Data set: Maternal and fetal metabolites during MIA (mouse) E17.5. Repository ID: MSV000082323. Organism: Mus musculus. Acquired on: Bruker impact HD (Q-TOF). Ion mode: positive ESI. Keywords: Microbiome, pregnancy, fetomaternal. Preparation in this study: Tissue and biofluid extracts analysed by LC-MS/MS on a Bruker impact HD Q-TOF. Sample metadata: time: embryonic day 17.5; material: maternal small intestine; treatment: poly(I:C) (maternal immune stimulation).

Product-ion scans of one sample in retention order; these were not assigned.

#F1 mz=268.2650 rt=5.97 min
**Dominant** 268.266
**Intermediate** 82.029,133.042,149.003,169.056,184.876,197.009,200.027,212.071,220.997,227.085,230.987,244.055,245.090,246.018,254.992
**Minor** 107.083,147.103,191.068,239.134,241.147,245.003,251.126,259.093

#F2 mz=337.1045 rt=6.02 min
**Dominant** 337.106
**Intermediate** 89.060,121.035,155.001,170.016,198.962,205.090,222.948,223.102,251.071,272.979,281.007,284.019,288.996,293.895,304.183,311.827,331.214,335.217
**Minor** 111.124,245.076,246.921,249.023,250.956,260.168,294.972,296.997,303.173,317.213

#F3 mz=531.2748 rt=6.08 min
**Dominant** 119.085
**Intermediate** 120.089,133.065,263.129,397.201,531.274
**Minor** 111.045,117.069,118.087,135.081,264.134,307.118,411.179

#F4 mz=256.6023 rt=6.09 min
**Dominant** 135.080,236.087,245.093,254.103
**Intermediate** 94.969,105.059,107.084,119.082,124.989,133.066,141.038,147.036,150.970,156.043,160.082,162.029,169.057,170.977,177.005,177.039,178.057,207.008,207.139,208.019,209.039,221.022,225.022,235.030,235.072,240.265,243.032,244.076,246.089
**Minor** 110.976,136.081,144.960

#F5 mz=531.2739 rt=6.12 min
**Dominant** 118.085,119.086
**Intermediate** 133.066,263.124,307.114,411.178,437.194,438.196,489.169,531.281
**Minor** 117.072,119.060,135.080,157.104,171.083,177.090,201.166,217.123,237.162,242.987,246.096,248.105,345.072,377.031,392.951,397.206,398.154,416.211,437.152,454.664,464.884,476.124,487.010,495.086,497.152,510.148

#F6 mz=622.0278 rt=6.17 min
**Dominant** 622.033
**Intermediate** 393.971,558.022
**Minor** 104.106,110.069,138.054,212.909,244.831,245.945,247.933,248.918,269.939,270.992,273.227,274.875,287.938,290.927,331.955,333.958,351.958,373.972,385.346,392.979,394.967,413.975,414.979,416.973,448.313,449.352,473.455,475.990,477.997,514.213,540.007,602.039,620.341

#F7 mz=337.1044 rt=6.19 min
**Dominant** 335.220,337.103
**Intermediate** 167.025,191.044,203.175,225.044,226.072,227.211,233.130,277.015,289.120,289.949,291.229,296.915,300.070,306.935,319.282,322.090
**Minor** 263.177,295.115,312.855,331.216,333.841

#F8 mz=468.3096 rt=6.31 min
**Dominant** 184.074,468.312
**Intermediate** 104.109
**Minor** 86.099,125.000,166.057,185.077,222.090,285.247,346.846,426.195,450.298

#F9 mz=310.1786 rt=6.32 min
**Dominant** 310.181
**Intermediate** 126.065,127.070,151.068,154.932,155.965,194.908,195.068,212.966,213.138,242.193,253.134,263.140,264.012,267.201,269.016,273.096,286.890,290.193
**Minor** 93.068,134.027,145.016,158.101,225.032,225.117,233.152,256.984,270.978,279.237,286.952,301.021

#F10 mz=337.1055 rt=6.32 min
**Dominant** 335.225,337.102
**Intermediate** 100.993,115.036,128.989,154.163,171.140,177.161,181.790,182.965,197.060,229.128,249.003,269.086,280.939,281.059,288.928,303.167,303.186,310.920,315.212,323.240,325.914
**Minor** 175.148,233.160,239.025,241.105,246.993,252.976,260.979,262.254,317.160,331.212,335.327

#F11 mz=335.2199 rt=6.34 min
**Dominant** 335.222
**Intermediate** 90.055,119.084,165.089,195.074,199.012,220.962,221.032,242.888,267.102,267.210,268.102,281.148,288.209,297.009,312.888,318.982,331.208,333.211
**Minor** 107.069,149.058,153.125,161.993,223.091,260.986,267.891,273.003,280.234,292.897,295.086,305.012

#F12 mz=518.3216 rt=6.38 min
**Dominant** 184.074,518.327
**Intermediate** 86.106,498.504,507.502
**Minor** 88.039,124.040,135.020,164.074,185.077,210.902,212.965,229.042,230.077,235.029,248.122,270.286,272.007,298.017,319.877,335.263,348.931,369.030,377.041,391.679,394.081,402.014,415.951,431.240,434.533,437.949,442.055,463.493,467.273,479.709,485.470

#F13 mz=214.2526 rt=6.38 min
**Dominant** 125.987,214.252
**Intermediate** 85.098,98.986,99.125,131.934,148.061,152.171,162.008,191.001

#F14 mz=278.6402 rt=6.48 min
**Dominant** 95.085,99.081,104.105,105.069,112.988,131.000,133.108,135.080,154.945,165.006,169.048,184.068,207.060,216.975,230.961,232.098,232.968,239.049,240.096,242.976,244.023,252.005,270.136
**Intermediate** 79.052,131.071

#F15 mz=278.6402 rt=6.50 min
**Dominant** 86.100,95.085,104.102,112.994,129.013,135.077,164.150,167.043,169.929,180.954,182.957,193.995,195.064,195.140,196.942,198.964,201.046,203.141,210.166,216.982,221.072,224.885,228.939,230.984,234.080,240.103,244.021,245.072,246.084,247.887,249.161,250.036,251.129,257.112,269.104,275.144

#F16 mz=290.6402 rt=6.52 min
**Dominant** 93.070,104.107,118.922,121.063,124.997,130.999,139.036,149.014,171.094,181.023,184.076,188.940,198.966,216.984,228.985,243.005,288.684
**Intermediate** 117.071,120.938,156.940,185.013,189.955,190.964,203.060,229.072,230.058,249.082,259.060,265.141,266.030,267.138

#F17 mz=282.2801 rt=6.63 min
**Dominant** 282.279
**Intermediate** 95.085,252.264
**Minor** 81.069,88.039,97.100,109.107,111.119,117.067,131.047,139.040,177.046,184.076,188.088,198.218,211.173,211.204,219.010,222.190,231.926,237.260,264.263

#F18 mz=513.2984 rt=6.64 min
**Dominant** 104.108,140.068,457.235,513.297
**Intermediate** 184.073,226.104,260.085,311.261,317.210,447.191,458.233,476.307,478.513
**Minor** 105.109,109.064,125.001,131.035,164.990,165.995,192.889,216.981,221.066,268.076,273.097,279.043,353.203,372.768,409.007,446.699,448.185,450.932,453.109,459.662,473.781,483.544,502.734

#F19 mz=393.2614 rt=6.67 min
**Dominant** 393.264
**Intermediate** 134.846,156.080,156.946,180.982,193.117,224.015,261.207,276.155,278.993,300.084,349.112,361.762,390.044,391.241
**Minor** 104.109,140.926,184.074,192.886,250.986,271.110,276.885,284.911,291.103,329.195,348.109,351.181,359.230,363.041,367.902,371.842,375.004,375.719,375.768,376.075

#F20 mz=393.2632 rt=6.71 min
**Dominant** 391.248,393.263
**Intermediate** 181.164
**Minor** 86.031,131.005,132.927,137.135,140.074,141.047,151.011,154.941,184.072,197.015,213.025,222.996,227.102,260.049,262.041,288.021,310.205,311.083,325.947,332.760,333.177,345.230,351.190,367.997,369.017,370.207,373.222,375.114,375.150,377.304,391.124,391.380

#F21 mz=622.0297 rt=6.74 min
**Dominant** 619.283,622.030
**Intermediate** 283.019,287.234,361.273,362.275,620.290
**Minor** 95.083,117.076,135.119,155.010,171.112,195.009,203.180,203.973,243.033,245.940,247.930,265.012,269.229,269.940,288.236,288.940,335.075,337.281,338.273,354.953,393.970,439.202,440.224,457.237,540.006,558.031,558.804,603.291,619.190

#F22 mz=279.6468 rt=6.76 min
**Dominant** 104.106,125.000,180.954,184.073,198.971,240.103
**Intermediate** 86.097,88.040,94.073,105.058,114.989,135.127,136.998,149.020,151.066,154.940,175.151,181.018,203.190,228.973,238.938,241.097,244.961,250.107,252.111,254.998,258.047,263.098

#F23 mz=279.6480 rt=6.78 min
**Dominant** 125.001,154.941,184.075,240.099
**Intermediate** 86.096,109.103,118.918,135.011,136.930,139.030,139.920,171.014,172.000,181.027,185.045,190.963,198.964,205.942,210.971,211.012,216.985,217.988,228.980,233.214,243.087,249.011,258.045,263.246,269.900

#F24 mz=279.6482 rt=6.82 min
**Dominant** 81.072,88.035,93.068,106.048,109.149,114.860,118.918,124.998,139.036,151.156,154.940,167.145,175.148,181.024,181.119,184.071,185.078,190.962,193.059,208.046,228.977,240.100,246.993,250.112,270.150
**Intermediate** 209.157

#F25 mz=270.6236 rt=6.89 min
**Dominant** 136.933,140.074,154.942,172.951,181.002,190.960,210.970,228.981,230.049,242.181
**Intermediate** 102.927,118.921,119.021,157.993,168.985,174.041,183.064,205.976,210.944,211.206,214.966,230.997,231.125,232.971,240.916,246.991,249.996,251.101,252.261,262.046,264.967,265.019,267.095

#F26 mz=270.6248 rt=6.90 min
**Dominant** 136.932,154.942,172.952,190.966,228.977
**Intermediate** 104.109,118.921,140.928,154.919,166.026,172.930,175.036,175.145,195.023,195.961,215.110,219.210,221.014,231.162,231.980,235.115,242.083,244.061,250.997,251.201,253.032,257.024

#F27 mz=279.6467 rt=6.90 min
**Dominant** 104.106,136.932,184.074,216.977,228.978,240.099
**Intermediate** 81.069,112.995,121.104,125.000,149.038,150.039,154.941,158.039,162.948,167.045,172.947,180.959,190.964,192.956,198.971,210.969,224.101,240.137,241.108,242.102,247.988,252.140,258.048,270.044

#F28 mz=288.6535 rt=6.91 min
**Dominant** 184.075,214.941,240.103,256.000
**Intermediate** 89.059,98.974,118.921,121.096,123.112,124.964,132.994,136.984,145.107,154.996,162.134,181.022,188.925,196.923,200.012,216.979,242.935,245.026,251.983,269.015,271.125,274.014,282.102,287.112,287.148

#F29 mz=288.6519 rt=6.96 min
**Dominant** 104.109,184.074,240.101
**Intermediate** 86.095,93.071,125.003,139.009,165.024,166.999,172.954,180.957,194.049,199.938,200.918,200.997,203.017,214.939,227.109,228.215,228.984,237.996,256.004,272.999,274.024,282.030,287.139

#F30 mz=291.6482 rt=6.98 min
**Dominant** 104.108,172.952,184.073,228.976
**Intermediate** 112.994,131.003,136.928,154.941,159.045,165.016,180.960,181.031,190.964,205.047,211.084,216.976,240.104,244.021,253.113,258.025,264.066,266.792,273.000,283.151

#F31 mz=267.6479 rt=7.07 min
**Dominant** 184.074,240.099
**Intermediate** 86.097,107.047,118.922,124.998,134.895,136.064,136.932,165.836,166.057,166.877,172.952,180.952,181.031,199.979,210.928,216.981,218.943,220.900,228.990,241.103,244.971,250.878,253.088,258.045,260.151
**Minor** 88.039,135.114,221.024,242.060

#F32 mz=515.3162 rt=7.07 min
**Dominant** 146.982,184.073,313.274,459.250,515.318
**Intermediate** 86.097,104.106,240.097,314.280,460.265
**Minor** 96.090,111.118,125.000,140.070,144.124,180.960,181.027,184.044,184.112,198.967,212.055,278.942,315.280,318.122,335.251,359.180,433.235,434.073,449.192,467.239,472.763,478.266,496.337,497.338,500.525,512.404

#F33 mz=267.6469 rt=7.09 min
**Dominant** 125.004,172.950,184.076,190.964,240.103
**Intermediate** 85.006,85.100,86.096,105.103,112.993,133.091,135.925,136.941,143.026,154.941,162.941,172.919,175.040,180.959,181.021,186.948,198.961,211.999,224.934,240.028,242.996,244.990

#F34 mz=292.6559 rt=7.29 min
**Dominant** 104.104,167.052,184.074,240.102,256.135
**Intermediate** 81.069,83.085,93.066,109.100,139.035,172.954,184.097,190.975,199.972,204.007,205.930,210.960,216.982,228.977,231.962,246.986,256.091,265.067,265.138,277.208,284.062,291.029

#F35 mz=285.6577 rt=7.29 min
**Dominant** 148.113,170.954,172.955,243.136,266.158,268.302,276.774
**Intermediate** 98.102,158.017,184.079,192.964,201.039,230.104,233.112,240.914,248.249,258.045

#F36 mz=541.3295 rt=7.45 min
**Dominant** 104.107,485.265,541.332
**Intermediate** 146.982,184.075,339.291,486.265,504.340
**Minor** 86.097,105.108,118.920,125.001,136.936,162.946,180.952,198.970,216.975,228.978,240.100,339.220,340.293,342.655,357.230,364.029,372.187,441.236,475.213,485.208,487.267,501.233,504.274,505.350,511.791,512.293,522.359,523.355

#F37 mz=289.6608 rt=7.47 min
**Dominant** 104.109,184.076,240.100
**Intermediate** 74.895,81.072,112.991,124.997,125.131,149.132,164.981,180.958,181.013,188.923,196.928,214.938,240.063,241.106,247.247,252.102,256.004,270.973,271.107,280.138,282.161,283.076,284.016

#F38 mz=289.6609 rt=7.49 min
**Dominant** 184.075,240.098,281.155
**Intermediate** 86.098,104.103,109.103,125.000,131.003,165.016,196.067,196.932,212.818,214.941,232.950,241.069,247.125,252.959,256.004,265.218,265.250,268.016,270.962,273.963,279.149,280.114,280.871,284.015,288.140

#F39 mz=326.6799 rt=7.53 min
**Dominant** 81.068,83.086,85.067,88.038,88.074,106.050,113.129,123.115,129.069,130.006,135.112,145.099,147.114,152.981,161.132,169.096,173.105,175.120,175.150,185.132,186.994,199.147,201.162,213.165,217.114,223.152,231.032,250.902,285.277,291.141,296.044,299.110

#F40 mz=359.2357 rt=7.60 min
**Dominant** 359.236
**Intermediate** 256.208
**Minor** 81.068,84.046,97.100,112.036,116.052,117.057,129.018,163.075,171.068,172.957,178.995,179.052,185.095,198.223,210.221,211.150,224.233,227.974,239.184,257.162,280.118,290.079,318.707,322.117,323.758,324.209,337.141,338.124,340.241,342.096,343.247,357.175,357.257,357.292
